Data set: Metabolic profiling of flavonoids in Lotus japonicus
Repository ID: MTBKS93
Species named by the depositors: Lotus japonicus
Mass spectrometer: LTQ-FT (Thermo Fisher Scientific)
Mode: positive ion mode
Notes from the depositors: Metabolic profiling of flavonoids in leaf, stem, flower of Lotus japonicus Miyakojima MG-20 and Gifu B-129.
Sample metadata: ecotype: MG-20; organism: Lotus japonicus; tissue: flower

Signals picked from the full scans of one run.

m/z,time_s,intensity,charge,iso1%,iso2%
378.031,1982,2.9e4,1,17,-
298.087,1983,6.5e4,-,-,-
614.143,1984,6.7e4,2,68,-
911.227,1984,4.5e4,2,82,-
252.218,1985,6.4e4,-,-,-
512.346,1985,4.6e4,1,30,-
622.130,1985,2.8e4,2,50,-
284.208,1985,2.7e4,-,-,-
644.264,1986,5.3e4,1,28,-
358.088,1987,5.0e4,-,-,-
697.166,1987,4.5e4,1,34,-
295.269,1987,3.7e4,-,-,-
261.132,1987,3.9e4,-,-,-
287.071,1987,3.9e4,-,-,-
328.234,1987,2.3e4,-,-,-
252.218,1989,5.8e4,-,-,-
536.230,1989,3.2e4,-,-,-
642.243,1989,2.7e4,-,-,-
647.198,1989,2.4e4,-,-,-
607.205,1990,1.0e5,1,30,-
252.088,1990,5.5e4,-,-,-
261.132,1990,3.4e4,-,-,-
287.071,1991,1.2e5,-,-,-
267.237,1994,3.1e4,-,-,-
381.037,1995,3.0e4,-,-,-
589.195,1996,5.6e4,1,28,-
309.053,1996,4.8e4,-,-,-
304.097,1996,3.1e4,-,-,-
550.246,1996,2.9e4,1,28,-
252.218,1997,6.0e4,-,-,-
252.088,1998,1.4e5,1,14,-
480.171,1998,7.6e4,1,27,-
1123.687,1999,1.2e5,1,66,23
305.158,2001,3.0e4,-,-,-
272.192,2003,8.4e4,-,-,-
376.034,2003,3.2e4,1,20,77
680.252,2003,1.6e5,1,30,-
627.159,2003,9.9e4,1,31,-
250.210,2003,4.6e4,-,-,-
465.095,2007,1.3e5,1,18,-
